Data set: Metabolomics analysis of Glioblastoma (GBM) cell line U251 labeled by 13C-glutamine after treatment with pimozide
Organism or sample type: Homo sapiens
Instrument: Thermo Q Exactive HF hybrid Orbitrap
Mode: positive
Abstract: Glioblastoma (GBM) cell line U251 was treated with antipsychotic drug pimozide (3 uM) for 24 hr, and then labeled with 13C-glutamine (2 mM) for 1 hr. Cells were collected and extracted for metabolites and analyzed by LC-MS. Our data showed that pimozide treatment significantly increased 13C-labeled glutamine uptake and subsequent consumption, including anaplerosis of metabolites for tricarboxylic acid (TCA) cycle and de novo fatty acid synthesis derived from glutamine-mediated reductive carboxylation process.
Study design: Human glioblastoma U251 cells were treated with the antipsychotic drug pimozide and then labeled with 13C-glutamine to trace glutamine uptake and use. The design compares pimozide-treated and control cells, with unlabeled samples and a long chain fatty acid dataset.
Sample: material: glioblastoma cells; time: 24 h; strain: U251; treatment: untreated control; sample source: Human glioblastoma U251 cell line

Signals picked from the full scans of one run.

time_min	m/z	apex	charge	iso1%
11.26	246.126	3.2e5	-	-
11.26	373.124	2.3e5	-	-
11.26	435.161	1.5e5	-	-
11.26	283.094	1.5e5	-	-
11.28	459.221	1.4e5	-	-
11.35	258.662	3.4e5	2	48
11.35	182.154	2.4e5	-	-
11.40	223.117	4.7e5	-	-
11.41	240.143	6.0e5	-	-
11.42	142.159	2.9e5	-	-
11.42	384.168	2.2e5	-	-
11.45	244.154	5.7e5	1	14
11.47	173.080	2.8e5	-	-
11.48	213.073	3.7e5	-	-
11.51	305.156	6.1e5	1	18
11.51	178.107	5.8e5	-	-
11.51	321.130	2.1e5	-	-
11.51	226.164	1.9e5	-	-
11.51	116.070	5.3e5	-	-
11.51	148.171	1.8e5	-	-
11.52	209.138	3.6e5	-	-
11.53	279.685	2.0e5	-	-
11.53	147.162	7.5e5	-	-
11.54	144.081	2.1e5	-	-
11.56	72.081	7.3e5	-	-
11.61	314.180	6.4e5	-	-
11.62	75.092	6.7e5	-	-
11.65	120.102	3.0e5	-	-
11.65	523.998	1.4e5	-	-
11.74	174.112	2.1e5	-	-
11.74	196.094	2.1e5	-	-
11.75	156.102	1.7e5	-	-
11.86	60.057	1.5e5	-	-
11.88	124.076	2.1e5	-	-
11.89	419.190	1.5e5	-	-
11.89	125.059	2.4e5	-	-
11.96	220.118	1.9e5	-	-
11.98	364.701	2.0e5	2	44
12.00	253.104	1.7e5	-	-
12.01	209.078	3.5e5	-	-
12.04	223.094	1.6e5	-	-
12.05	327.200	2.7e5	1	16
12.06	247.173	2.2e5	-	-
12.06	235.117	2.4e5	-	-
12.07	238.164	4.0e5	-	-
12.09	144.102	1.8e5	-	-
12.10	252.144	8.7e5	-	-
12.10	257.099	2.4e5	-	-
12.13	218.138	2.5e5	-	-
12.13	220.118	2.4e5	-	-
12.15	155.154	2.8e5	-	-
12.16	267.144	1.6e5	-	-
12.16	284.170	1.1e6	-	-
12.17	131.081	1.6e5	-	-
12.17	285.172	1.6e5	-	-
12.18	358.205	2.0e5	-	-
12.18	254.159	2.7e5	-	-
12.19	237.133	2.4e5	-	-
12.19	205.154	2.5e5	-	-
12.21	270.191	2.1e5	-	-
12.21	191.127	2.0e5	-	-
12.23	831.916	2.5e5	-	-
12.24	709.931	5.3e5	-	-
12.24	828.086	1.2e6	-	-
12.24	828.419	7.7e5	-	-
12.24	709.788	4.5e5	-	-
12.24	710.217	4.0e5	-	-
12.24	827.752	3.3e5	-	-
12.24	828.753	3.0e5	-	-
12.24	710.360	2.7e5	-	-
12.24	827.919	8.3e5	3	134
12.24	710.074	5.5e5	-	-
12.24	831.749	2.7e5	3	80
12.24	710.503	1.6e5	-	-
12.25	709.645	2.2e5	-	-
12.25	831.583	1.9e5	-	-
12.26	228.099	3.3e5	-	-
12.31	265.121	1.5e5	-	-
12.42	257.099	7.5e5	-	-
12.42	217.106	2.3e5	-	-
12.42	190.089	3.8e5	1	10
12.44	280.263	4.0e5	1	20
12.44	296.258	3.2e5	1	20
12.44	336.250	1.5e5	-	-
12.46	279.159	2.5e5	-	-
12.46	313.143	2.0e5	-	-
12.46	443.224	1.7e5	-	-
12.48	421.254	1.8e5	-	-
12.48	282.279	8.8e5	1	22
12.48	385.183	3.6e5	-	-
12.49	399.198	1.6e5	-	-
12.50	318.190	3.6e5	-	-
12.50	415.194	3.3e5	1	22
12.50	306.190	3.3e5	-	-
12.50	141.091	3.1e5	-	-
12.50	410.238	2.8e5	-	-
12.50	297.130	2.6e5	-	-
12.50	426.233	2.4e5	-	-
12.50	823.591	2.4e5	-	-
12.50	396.222	2.3e5	-	-
12.50	489.231	2.0e5	-	-
12.50	348.200	1.9e5	-	-
12.50	439.264	1.9e5	-	-
12.50	454.263	1.8e5	-	-
12.50	417.209	1.8e5	-	-
12.50	823.926	1.8e5	-	-
12.50	288.179	1.6e5	-	-
12.50	397.183	1.6e5	-	-
12.50	362.216	1.5e5	-	-
12.50	325.161	1.4e5	-	-
12.50	387.198	1.4e5	-	-
12.50	551.269	1.4e5	-	-
12.50	97.065	8.5e5	1	7
12.50	99.044	4.8e5	-	-
12.50	285.130	4.8e5	-	-
12.50	322.185	3.6e5	1	23
12.50	334.185	3.3e5	1	21
12.50	380.227	3.1e5	-	-
12.50	113.059	3.1e5	-	-
12.50	153.091	3.0e5	-	-
12.50	274.164	2.9e5	-	-
12.50	304.175	2.6e5	-	-
12.50	155.106	2.6e5	-	-
12.50	377.227	2.4e5	-	-
12.50	343.171	2.3e5	-	-
12.50	459.222	2.3e5	1	28
12.50	320.206	2.3e5	-	-
12.50	121.101	2.2e5	-	-
12.50	313.161	2.2e5	-	-
12.50	274.273	1.8e5	-	-
12.50	165.091	1.8e5	-	-
12.50	364.195	1.7e5	-	-
12.50	294.190	1.6e5	-	-
12.50	211.132	1.6e5	-	-
12.50	375.140	1.5e5	-	-
12.50	339.140	1.5e5	-	-
12.50	269.136	3.4e5	-	-
12.50	149.023	2.7e5	-	-
12.50	398.237	2.6e5	-	-
12.50	365.227	2.3e5	-	-
12.50	433.207	2.0e5	-	-
12.50	371.167	1.9e5	-	-
12.50	392.227	1.9e5	-	-
12.50	179.106	1.7e5	-	-
12.50	488.269	1.7e5	1	32
12.50	241.143	1.7e5	-	-
12.50	447.159	1.6e5	-	-
12.50	509.198	1.5e5	-	-
12.50	329.156	8.4e5	1	16
12.50	336.201	6.2e5	1	20
12.50	111.080	5.3e5	-	-
12.50	262.164	5.2e5	-	-
12.50	403.193	5.2e5	1	20
12.50	419.191	5.2e5	1	22
12.50	183.101	5.1e5	-	-
12.50	340.195	4.6e5	1	27
12.50	115.075	4.3e5	-	-
12.50	172.133	4.0e5	-	-
12.50	292.175	3.9e5	1	17
12.50	341.156	3.9e5	-	-
12.50	101.059	3.6e5	-	-
12.50	95.085	3.5e5	-	-
12.50	373.124	3.3e5	1	19
12.50	260.149	3.0e5	-	-
12.50	477.231	3.0e5	1	24
12.50	139.075	2.9e5	-	-
12.50	171.101	2.8e5	-	-
12.50	371.314	2.6e5	-	-
12.50	157.086	2.5e5	-	-
12.50	338.217	2.4e5	-	-
12.50	393.223	2.2e5	-	-
12.50	401.178	2.2e5	-	-
12.50	295.114	2.1e5	-	-
12.50	181.122	2.1e5	-	-
12.50	823.424	1.9e5	-	-
12.50	127.075	1.8e5	-	-
12.50	167.106	1.6e5	-	-
12.50	245.138	1.6e5	-	-
12.50	408.221	1.5e5	-	-
12.50	271.152	1.4e5	-	-
12.51	278.159	5.7e5	-	-
12.51	352.196	5.4e5	-	-
12.51	290.159	4.4e5	-	-
12.51	359.167	3.9e5	1	19
12.51	324.201	3.3e5	1	28
12.51	327.140	3.3e5	-	-
12.51	435.161	3.0e5	-	-
12.51	227.127	3.0e5	-	-
12.51	109.101	2.8e5	-	-
12.51	477.367	2.7e5	-	-
12.51	493.224	2.2e5	-	-
12.51	287.147	2.0e5	-	-
12.51	428.248	2.0e5	-	-
12.51	350.216	1.9e5	-	-
12.51	457.270	1.7e5	-	-
12.51	378.209	1.5e5	-	-
12.51	253.141	1.5e5	-	-
12.51	391.283	7.0e5	1	30
12.51	109.065	3.2e5	-	-
12.51	381.223	2.0e5	-	-
12.51	131.070	1.9e5	-	-
12.51	283.114	5.0e5	-	-
12.51	414.233	3.3e5	-	-
12.51	431.191	2.9e5	-	-
12.51	361.125	5.0e5	-	-
12.51	301.104	1.8e5	-	-
12.52	345.151	1.1e6	-	-
12.52	357.151	5.5e5	-	-
12.52	354.211	3.4e5	1	22
12.52	280.175	2.8e5	-	-
12.52	366.210	2.4e5	-	-
12.52	248.149	2.2e5	-	-
12.52	823.759	2.1e5	-	-
12.52	213.111	1.5e5	-	-
12.52	201.112	1.4e5	-	-
12.52	169.086	8.8e5	1	10
12.52	441.297	4.5e5	1	28
12.52	266.159	2.7e5	-	-
12.52	188.128	2.6e5	-	-
12.52	170.117	2.3e5	-	-
12.52	303.141	1.9e5	-	-
12.52	187.096	1.4e5	-	-
12.53	346.154	1.7e5	-	-
12.54	271.115	9.6e5	-	-
12.55	721.503	8.2e5	1	52
12.55	664.455	4.5e5	-	-
12.55	210.110	2.2e5	-	-
12.56	239.125	3.6e5	1	14
12.56	663.452	8.8e5	-	-
12.56	681.479	7.7e5	1	24
12.56	694.492	2.2e5	1	49
12.56	255.120	1.7e5	-	-
12.56	685.431	3.2e5	1	44
12.57	144.982	2.7e5	-	-
12.60	377.145	1.5e5	-	-
12.61	271.079	1.8e5	-	-
12.64	210.170	8.9e5	-	-
12.64	272.185	3.0e5	1	15
12.64	117.091	2.7e5	-	-
12.66	276.180	2.2e5	-	-
12.67	402.233	1.7e5	-	-
12.71	234.133	1.7e5	-	-
12.71	267.120	4.0e5	-	-
12.71	284.109	1.9e5	1	17
12.72	262.128	1.6e5	-	-
12.72	223.154	1.4e5	-	-
12.73	268.175	7.9e5	-	-
12.78	155.974	4.3e5	-	-
12.79	328.196	8.2e5	1	14
12.80	209.078	3.7e5	1	7
12.81	282.191	1.2e6	1	14
12.84	197.000	2.1e5	-	-
12.86	232.154	2.3e5	-	-
12.87	276.084	2.1e5	1	16
12.87	254.102	3.1e5	1	12
12.87	298.186	5.5e5	1	14
12.90	239.089	2.1e5	1	10
12.97	125.096	1.5e5	-	-
13.02	184.169	3.1e5	1	13
13.02	182.154	1.7e5	-	-
13.05	276.180	1.9e5	-	-
13.07	262.164	2.9e5	-	-
13.07	245.138	1.8e5	-	-
13.07	340.258	5.1e5	1	21
13.08	267.120	4.6e5	1	14
13.09	173.985	2.0e5	-	-
13.17	199.094	2.4e5	-	-
13.18	211.095	2.7e5	1	12
13.19	268.139	1.8e5	-	-
13.20	304.175	2.4e5	1	16
13.23	290.159	4.4e5	-	-
13.23	295.114	4.0e5	-	-
13.26	204.123	2.5e5	1	12
13.27	256.154	1.8e5	-	-
13.27	187.096	1.6e5	-	-
13.27	153.091	2.7e5	1	12
13.27	142.122	5.5e5	1	9
13.27	209.078	4.0e5	-	-
13.27	124.112	2.6e5	1	9
13.27	224.074	2.2e5	-	-
13.27	125.096	1.7e5	-	-
13.27	226.084	1.6e5	-	-
13.27	107.085	1.5e5	-	-
13.28	219.170	1.6e5	-	-
13.31	253.141	4.8e5	-	-
13.31	155.106	2.2e5	-	-
13.33	372.222	3.3e5	1	18
13.35	476.306	1.1e6	1	23
13.36	223.094	1.7e5	1	13
13.37	312.201	5.3e5	1	16
13.39	269.136	2.9e5	-	-
13.40	213.112	3.8e5	-	-
13.40	199.130	3.2e5	1	9
13.44	342.211	2.8e5	1	17
13.44	255.132	3.6e5	-	-
13.45	215.138	7.9e5	1	11
13.45	233.149	3.4e5	1	12
13.45	123.117	1.6e5	1	11
13.52	69.045	2.7e5	-	-
13.54	185.117	1.8e5	1	9
13.55	326.216	2.0e5	1	18
13.55	80.948	2.8e5	-	-
13.57	340.195	4.5e5	1	18
13.60	260.149	3.1e5	-	-
13.63	271.115	4.8e5	-	-
13.66	290.159	2.7e5	-	-
13.67	80.948	2.5e5	-	-
13.67	295.114	1.8e5	-	-
13.68	283.115	2.3e5	1	14
13.68	313.162	1.5e5	1	15
13.68	170.096	1.9e5	-	-
13.69	278.159	1.8e5	-	-
13.69	520.332	8.2e5	1	24
13.69	276.126	1.6e5	1	15
13.74	80.948	2.5e5	-	-
13.76	139.075	3.1e5	1	9
13.76	114.066	2.6e5	1	6
13.76	80.948	2.6e5	-	-
13.78	263.084	5.8e5	1	16
13.79	416.248	1.7e5	1	25
13.82	227.127	1.5e5	-	-
13.83	209.117	2.1e5	-	-
13.84	172.133	3.9e5	-	-
13.87	283.151	1.8e5	1	15
13.88	241.143	1.7e5	1	14
13.90	285.130	1.6e5	1	15
13.90	457.138	2.0e5	-	-
13.93	290.196	2.8e5	1	15
13.93	312.179	1.5e5	1	14
13.97	288.180	2.8e5	1	16
13.98	80.948	2.8e5	-	-
14.00	564.357	5.5e5	1	25
14.00	313.161	2.1e5	1	15
14.00	283.151	1.6e5	1	16
14.01	80.948	2.7e5	-	-
14.01	278.159	2.3e5	-	-
14.02	283.115	2.4e5	-	-
14.03	457.138	1.9e5	1	21
14.04	155.085	2.1e5	1	13
14.04	341.156	1.7e5	1	20
14.07	80.948	2.9e5	-	-
14.10	237.148	3.4e5	1	14
14.10	80.948	2.9e5	-	-
14.11	188.128	5.2e5	1	11
14.11	111.080	7.4e5	1	8
14.11	271.115	5.7e5	1	11
14.11	153.091	4.4e5	-	-
14.12	69.045	3.0e5	-	-
14.12	125.096	1.9e5	-	-
14.12	171.101	5.4e5	1	10
14.14	453.343	7.0e5	1	27
14.14	121.101	4.3e5	1	11
14.14	123.080	1.2e6	1	8
14.14	260.185	1.4e5	-	-
14.15	80.948	3.0e5	-	-
14.15	230.138	2.2e5	1	13
14.15	244.154	1.8e5	-	-
14.16	200.128	5.7e5	-	-
14.17	95.085	4.1e5	-	-
14.18	184.105	1.8e5	-	-
14.20	237.110	2.1e5	-	-
14.21	232.154	3.0e5	1	12
14.22	295.151	3.7e5	1	16
14.25	213.146	5.3e5	-	-
14.26	69.070	2.1e5	-	-
14.27	163.111	1.5e5	1	14
14.29	288.180	2.1e5	1	15
14.29	608.385	3.9e5	1	30
14.33	80.948	2.6e5	-	-
14.37	80.948	2.8e5	-	-
14.39	80.948	2.9e5	-	-
14.43	223.132	1.5e5	-	-
14.44	80.948	2.9e5	-	-
14.45	249.169	2.1e5	1	17
14.50	109.101	2.7e5	1	10
14.51	80.948	2.9e5	-	-
14.55	335.222	2.1e5	2	37
14.55	652.409	2.2e5	1	35
14.56	179.063	4.4e5	-	-
14.56	80.948	3.1e5	-	-
14.56	167.106	5.0e5	-	-
14.56	202.143	4.2e5	1	11
14.57	288.180	2.4e5	1	17
14.58	295.151	1.8e5	-	-
14.58	185.117	2.3e5	-	-
14.58	258.169	2.0e5	-	-
14.60	142.122	1.7e5	-	-
14.60	260.149	2.2e5	1	16
14.61	69.045	3.1e5	-	-
14.61	272.149	4.6e5	-	-
14.62	268.211	2.0e5	1	15
14.62	74.096	2.9e5	-	-
14.62	280.151	1.5e5	1	14
14.63	239.088	8.4e5	1	11
14.63	234.133	8.2e5	1	12
14.63	273.167	6.2e5	-	-
14.63	329.156	3.6e5	-	-
14.63	173.080	2.9e5	1	8
14.63	285.130	2.6e5	1	14
14.63	225.110	2.1e5	1	14
